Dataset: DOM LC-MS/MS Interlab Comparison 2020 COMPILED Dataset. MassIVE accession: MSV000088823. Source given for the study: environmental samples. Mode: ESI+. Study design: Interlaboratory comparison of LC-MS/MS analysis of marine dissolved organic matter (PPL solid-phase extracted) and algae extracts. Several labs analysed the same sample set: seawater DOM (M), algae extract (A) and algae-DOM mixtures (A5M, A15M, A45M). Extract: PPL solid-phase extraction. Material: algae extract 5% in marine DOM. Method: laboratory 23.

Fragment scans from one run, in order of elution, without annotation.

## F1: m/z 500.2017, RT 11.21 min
masses = np.array([175.134,233.176,261.111,291.218,316.323,433.188,435.204,449.183,449.220,451.162,451.199,453.178,453.215,463.199,463.235,465.178,465.214,467.194,467.230,481.172,481.209,481.246,483.189,483.225,483.355,484.359,485.204,485.219])
heights = np.array([154,150,92,75,999,63,63,129,68,98,121,123,57,79,66,64,126,148,58,60,135,63,130,127,488,138,99,65])

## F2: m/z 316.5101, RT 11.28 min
masses = np.array([158.162,243.124,257.140,270.317,271.320,272.296])
heights = np.array([475,89,69,168,999,109])

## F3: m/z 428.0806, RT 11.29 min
masses = np.array([271.320,316.286,316.323,349.167,359.151,361.167,363.146,363.182,367.177,377.161,379.141,379.177,381.157,391.177,393.157,393.193,395.172,395.209,409.188,411.167,411.204,413.183,426.206])
heights = np.array([51,52,999,40,40,44,53,46,41,93,60,87,94,62,52,97,103,41,109,95,94,79,159])

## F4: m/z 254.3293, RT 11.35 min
masses = np.array([198.082,199.085,200.078])
heights = np.array([999,87,46])

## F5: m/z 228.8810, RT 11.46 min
masses = np.array([151.113,161.097,169.087,169.123,179.108,197.118,198.082,198.122,211.134,215.129,216.132])
heights = np.array([456,299,76,285,402,414,327,54,47,999,131])

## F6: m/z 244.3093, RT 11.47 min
masses = np.array([151.076,151.113,161.097,169.087,179.108,193.123,197.118,198.082,198.122,215.129,216.132,228.270])
heights = np.array([65,93,49,88,144,55,113,203,61,999,106,75])

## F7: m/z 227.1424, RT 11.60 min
masses = np.array([149.097,167.108,168.111,177.092,195.103])
heights = np.array([123,999,97,64,133])

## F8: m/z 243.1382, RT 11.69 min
masses = np.array([163.113,165.128,175.113,193.123,194.127,211.134,225.150,229.145])
heights = np.array([79,203,247,999,139,185,108,159])

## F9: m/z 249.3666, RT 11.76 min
masses = np.array([171.103,173.155,189.092,189.128,203.129,209.118,225.111,225.150])
heights = np.array([281,999,277,322,264,285,461,575])

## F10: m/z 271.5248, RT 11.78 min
masses = np.array([161.133,163.113,167.087,171.118,175.149,176.152,176.970,179.144,181.123,189.092,189.128,191.108,193.123,193.160,195.139,197.155,203.108,207.139,209.118,221.155,225.150,235.171,239.166,249.208])
heights = np.array([186,204,147,109,945,149,76,103,206,80,303,76,74,137,101,75,77,537,297,117,412,142,250,999])

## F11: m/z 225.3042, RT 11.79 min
masses = np.array([149.097,151.113,153.092,157.102,161.133,163.113,165.092,165.128,167.108,171.118,175.113,176.970,179.144,181.123,189.128,191.144,193.123,197.155,207.139])
heights = np.array([537,269,510,181,515,254,198,278,383,315,999,153,358,177,209,155,666,572,409])

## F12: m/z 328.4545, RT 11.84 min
masses = np.array([158.118,159.122,164.125,176.129,235.171,263.166,281.176,310.239,311.243])
heights = np.array([999,105,94,528,44,61,81,593,124])

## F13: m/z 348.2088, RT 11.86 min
masses = np.array([158.118,175.116,176.129,223.132,229.124,235.171,245.155,247.134,265.145,266.148,275.166,279.161,287.166,297.171,310.240,311.243,315.161,328.250,329.177,329.254,331.156,331.192,333.172])
heights = np.array([688,45,999,45,48,54,60,119,164,40,49,107,45,47,732,65,50,77,44,76,49,69,40])

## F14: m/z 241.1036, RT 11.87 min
masses = np.array([151.113,158.119,161.133,163.113,163.149,165.128,167.108,173.133,175.113,176.129,181.123,181.160,189.128,191.108,193.123,197.155,207.139,209.118,211.134,225.150,227.129])
heights = np.array([61,403,47,141,213,380,98,188,331,315,78,111,58,109,999,48,86,91,66,202,74])

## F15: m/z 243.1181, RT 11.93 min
masses = np.array([157.102,165.128,166.132,175.113,193.123,211.134,212.137,226.181,229.145,230.148])
heights = np.array([75,404,47,204,208,351,48,44,999,134])

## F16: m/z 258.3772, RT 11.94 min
masses = np.array([157.102,161.133,163.149,165.092,165.128,173.133,175.113,179.144,180.176,193.123,207.139,208.171,211.134,225.150,226.181,227.185,229.145,230.148,243.161])
heights = np.array([111,47,64,70,267,59,145,89,126,123,154,138,481,61,699,87,999,198,319])

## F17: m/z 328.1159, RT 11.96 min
masses = np.array([163.190,165.128,175.113,211.134,263.166,281.176,326.380])
heights = np.array([62,50,41,53,46,118,999])

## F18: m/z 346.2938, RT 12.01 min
masses = np.array([247.134,265.145,279.161,280.164,297.171,311.187])
heights = np.array([298,53,999,180,85,197])

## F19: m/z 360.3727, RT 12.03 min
masses = np.array([173.082,176.970,211.134,213.113,233.155,243.139,247.134,261.150,262.154,265.145,275.166,279.161,281.140,283.156,293.176,294.180,309.171,311.150,311.187,313.166,313.182,325.203,326.206,329.176,331.156,341.198,343.192,345.171])
heights = np.array([67,59,80,60,69,64,224,210,56,54,62,148,103,82,999,199,62,55,119,74,56,227,67,54,64,62,79,85])

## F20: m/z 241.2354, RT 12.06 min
masses = np.array([149.097,151.113,153.128,155.086,163.113,164.116,165.128,173.097,175.113,181.123,182.127,183.139,191.108,192.111,193.123,207.139,209.118,210.122,225.150,227.129,239.166])
heights = np.array([49,44,320,40,884,142,78,295,51,999,113,83,795,118,84,61,289,45,50,268,48])

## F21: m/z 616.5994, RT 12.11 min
masses = np.array([175.134,233.176,268.265,291.218,599.440,600.443])
heights = np.array([62,62,999,45,221,73])

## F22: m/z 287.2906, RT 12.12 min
masses = np.array([159.118,160.121,161.133,175.149,177.128,178.132,179.144,205.123,209.155,210.158,211.170,223.134,224.137,237.150,239.166,240.169,241.145,255.161,268.265])
heights = np.array([441,51,94,43,999,167,148,168,836,131,223,510,59,101,704,100,46,84,398])

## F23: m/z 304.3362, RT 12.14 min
masses = np.array([159.118,177.128,178.132,179.144,189.165,205.123,209.155,210.158,223.134,224.138,237.150,238.153,255.161,256.164,268.265,287.187])
heights = np.array([81,277,42,185,81,116,999,163,416,69,320,42,538,97,343,48])

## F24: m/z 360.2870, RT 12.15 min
masses = np.array([159.118,205.124,207.103,209.155,223.134,224.138,225.113,237.150,238.153,255.161,261.150,267.124,268.265,279.161,279.197,281.140,291.161,291.197,293.176,294.180,309.171,313.182,323.187,325.203,329.176,341.198,343.192,345.171])
heights = np.array([51,81,107,999,280,55,97,332,46,646,155,46,290,87,45,66,83,45,242,49,135,47,120,73,71,50,46,48])

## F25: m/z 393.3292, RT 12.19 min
masses = np.array([183.103,187.098,201.113,215.129,216.132,243.160,269.268,285.150,299.166,313.145,329.177,331.192,341.177,343.156,345.172,359.187,361.167,361.203,363.219,373.203,375.182,375.219,376.262,377.198,377.265,379.214,391.175,391.211])
heights = np.array([92,122,109,557,70,248,436,68,73,68,99,83,69,110,146,152,106,186,83,80,125,87,999,204,214,85,135,92])

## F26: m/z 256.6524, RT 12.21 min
masses = np.array([161.133,162.137,171.118,177.128,177.165,179.144,180.147,189.128,191.181,197.155,207.139,208.143,211.170,219.176,225.150,237.186,239.166,243.160])
heights = np.array([350,45,44,61,42,576,59,229,105,81,999,129,47,98,60,100,168,48])

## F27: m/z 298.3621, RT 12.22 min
masses = np.array([149.174,161.133,171.118,176.970,189.128,207.139,208.143,219.139,223.134,225.150,247.134,249.150,265.145,265.182])
heights = np.array([306,654,99,114,212,999,217,101,129,196,111,112,99,160])

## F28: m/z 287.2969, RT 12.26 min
masses = np.array([153.128,159.118,169.102,177.128,185.118,187.113,195.139,205.123,206.127,207.139,211.170,221.155,223.134,224.138,239.127,239.166,240.169,241.145,242.148,245.176,255.161,256.164,257.176,269.176,271.192,283.192])
heights = np.array([98,62,55,174,93,85,41,348,59,41,87,74,699,96,74,361,51,999,161,43,149,41,69,74,83,42])

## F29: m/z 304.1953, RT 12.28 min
masses = np.array([177.128,185.118,187.113,189.165,205.123,211.170,221.155,223.134,224.137,227.165,235.171,239.166,241.145,242.148,253.181,255.161,256.164,289.181])
heights = np.array([44,83,54,60,245,44,57,672,79,61,41,181,999,138,61,583,87,45])

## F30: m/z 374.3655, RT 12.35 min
masses = np.array([183.139,214.127,215.165,225.150,239.166,247.171,257.176,258.179,261.186,275.166,279.197,285.208,289.181,293.176,298.349,307.192,308.196,311.187,325.203,327.161,327.182,335.187,339.218,341.198,345.172,358.261,360.240,365.195])
heights = np.array([265,180,597,84,310,180,880,67,74,235,67,71,97,229,268,999,199,69,249,76,99,98,270,71,67,73,334,69])

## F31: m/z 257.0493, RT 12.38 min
masses = np.array([161.133,162.137,171.118,177.128,179.144,180.147,189.128,190.132,197.155,205.123,207.139,208.142,223.134,225.150,226.153,226.181,243.160,244.164])
heights = np.array([647,89,112,49,582,60,306,43,66,48,331,48,53,419,58,75,999,137])

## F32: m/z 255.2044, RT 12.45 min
masses = np.array([149.133,159.118,161.133,165.056,167.144,168.147,169.102,177.128,178.132,179.108,179.144,187.113,195.139,196.142,198.082,205.123,206.127,207.139,223.134,224.138,241.145,242.148,253.181])
heights = np.array([125,330,56,169,999,86,145,382,62,54,80,168,523,72,64,396,71,46,550,69,465,69,64])

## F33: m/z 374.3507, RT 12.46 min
masses = np.array([159.118,167.144,168.147,169.102,176.970,179.144,195.139,196.142,198.082,213.113,223.134,227.129,242.148,255.124,275.166,293.176,294.180,295.156,299.166,305.213,307.192,323.187,325.166,325.203,339.219,343.156,357.208,359.187])
heights = np.array([126,999,59,140,53,79,605,66,58,72,67,56,84,64,78,401,54,51,66,59,164,55,52,124,55,51,59,61])

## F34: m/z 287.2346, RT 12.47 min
masses = np.array([159.118,167.144,169.102,177.128,187.113,195.139,205.123,221.155,223.134,224.138,241.145,242.148,253.181,255.161,285.205])
heights = np.array([126,292,55,149,67,224,335,105,698,90,999,140,132,72,151])

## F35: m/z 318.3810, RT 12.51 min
masses = np.array([173.133,175.149,185.082,191.144,192.148,193.160,203.181,219.139,223.171,224.174,225.186,237.150,238.153,251.166,255.161,269.176,270.180,301.203])
heights = np.array([160,141,94,260,42,262,57,48,999,167,63,373,58,102,57,586,101,179])

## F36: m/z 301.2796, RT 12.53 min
masses = np.array([149.133,153.092,173.133,174.137,175.149,189.113,189.165,191.144,192.148,193.160,201.129,203.181,219.139,223.171,224.174,225.186,235.171,237.150,238.153,241.145,251.166,253.181,254.185,255.160,263.202,269.176,271.098,299.352])
heights = np.array([42,104,893,88,257,64,61,730,153,230,58,165,190,703,178,284,73,718,79,52,73,999,161,115,42,66,104,190])

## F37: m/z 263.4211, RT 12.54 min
masses = np.array([151.097,153.092,173.133,175.149,176.970,191.144,203.181,205.160,215.144,219.139,225.186,231.139,233.155,237.150,251.166,253.181])
heights = np.array([999,80,390,120,60,154,71,65,89,127,123,60,259,253,53,832])

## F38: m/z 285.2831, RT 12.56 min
masses = np.array([151.097,159.118,173.133,175.149,176.970,177.128,189.165,191.181,193.123,193.160,195.139,199.149,201.165,203.144,205.123,217.160,221.155,223.134,225.186,233.155,235.171,237.150,237.186,239.166,253.181,254.185,257.176,271.192])
heights = np.array([181,91,158,131,66,74,187,108,65,94,65,81,69,100,146,79,718,94,557,137,151,169,78,367,999,144,339,102])

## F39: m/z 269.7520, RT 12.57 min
masses = np.array([175.149,185.134,193.160,203.144,214.113,221.155,222.158,239.166,253.181,257.176])
heights = np.array([232,88,133,191,111,999,135,236,95,85])

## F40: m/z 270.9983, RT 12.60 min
masses = np.array([158.050,161.133,165.092,175.149,176.153,185.134,193.160,203.144,212.202,214.113,221.155,222.158,239.166,240.197,253.181,257.176])
heights = np.array([107,42,42,271,41,100,192,227,48,452,999,153,215,130,108,76])

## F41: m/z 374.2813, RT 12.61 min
masses = np.array([176.970,183.139,191.144,193.160,214.113,221.155,223.098,241.145,255.124,265.181,275.166,293.176,294.180,305.213,307.192,307.229,323.187,323.224,325.203,327.161,339.219,341.177,345.172,357.208,359.187])
heights = np.array([49,50,41,112,267,999,49,57,77,49,47,748,143,68,158,41,40,43,155,48,45,57,41,57,68])

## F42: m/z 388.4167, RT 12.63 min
masses = np.array([185.082,214.113,221.155,243.176,257.176,261.186,262.190,271.171,275.202,289.181,290.185,293.176,303.197,307.192,308.195,309.172,321.208,322.211,337.167,339.182,339.219,340.222,341.177,341.198,353.234,359.187,369.208,373.203])
heights = np.array([106,117,490,68,78,747,108,97,156,441,95,313,82,911,201,123,999,225,74,70,915,214,88,147,170,68,83,72])

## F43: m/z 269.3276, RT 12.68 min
masses = np.array([175.149,193.160,195.139,196.142,221.155,237.150])
heights = np.array([57,103,999,136,47,68])

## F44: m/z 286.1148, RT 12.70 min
masses = np.array([167.144,175.149,193.160,195.103,195.139,196.142,221.155,225.186,235.171,236.174,237.150,253.181,267.197,269.176,270.180])
heights = np.array([45,53,80,47,404,65,52,47,271,49,119,226,46,999,187])

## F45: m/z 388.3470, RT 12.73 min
masses = np.array([176.970,213.113,235.171,253.181,270.180,289.181,290.185,293.213,303.197,307.192,308.195,309.171,319.192,319.228,321.208,322.211,323.224,329.177,337.167,337.203,339.182,339.218,341.198,353.234,354.238,359.188,369.208,373.203])
heights = np.array([50,51,81,69,85,474,133,70,57,344,70,52,48,48,999,192,62,48,50,97,57,175,67,297,76,49,49,67])

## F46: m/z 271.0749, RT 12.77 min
masses = np.array([161.133,175.149,176.153,185.134,193.160,194.163,195.139,203.144,221.155,222.158,239.166,240.169,257.176,258.180])
heights = np.array([52,657,86,137,325,46,51,224,511,73,353,45,999,149])

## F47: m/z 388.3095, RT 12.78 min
masses = np.array([176.152,195.139,203.144,221.155,222.158,239.166,257.176,269.176,289.182,307.192,308.196,309.171,321.208,322.211,323.187,337.203,339.219,341.177,341.198,341.234,353.234,357.172,359.188,371.245,373.203,374.219])
heights = np.array([73,63,60,612,96,146,999,88,134,646,133,63,281,52,59,51,223,58,76,82,78,52,54,52,74,55])

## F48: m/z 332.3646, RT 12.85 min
masses = np.array([187.149,189.165,205.160,206.163,207.176,237.186,238.190,239.202,251.166,252.169,265.181,269.176,281.213,283.192,284.195,315.218])
heights = np.array([148,153,350,52,197,999,165,98,231,42,90,83,47,365,71,82])

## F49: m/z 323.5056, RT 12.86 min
masses = np.array([159.118,176.970,187.149,233.155,237.186,238.190,245.155,249.150,257.155,265.181,273.187,275.166,275.202,284.195,289.182,291.161,291.197,293.213,307.192,307.228,321.169,321.205])
heights = np.array([128,130,845,130,199,999,124,155,126,265,115,166,237,396,170,148,210,178,127,149,180,503])

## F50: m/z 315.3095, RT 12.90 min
masses = np.array([161.133,187.149,188.153,189.165,197.134,203.129,205.160,206.163,207.176,215.144,217.196,223.171,233.155,237.150,237.186,238.190,239.202,249.186,251.166,252.169,255.161,265.145,265.181,267.197,268.200,269.176,281.213,283.192])
heights = np.array([74,819,157,374,76,80,821,128,233,90,90,173,247,94,831,152,161,67,629,112,133,80,83,999,150,270,82,104])

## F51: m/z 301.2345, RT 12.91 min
masses = np.array([187.149,189.165,201.129,203.181,205.160,207.176,209.155,219.139,223.171,233.155,235.171,236.174,237.150,239.202,240.205,249.186,251.166,253.181,254.185,255.160,267.197,268.200,269.176,271.192,283.192,285.208,299.185,299.352])
heights = np.array([65,223,51,50,54,100,50,78,67,66,999,159,132,271,53,103,83,415,75,62,772,132,56,239,213,107,63,171])
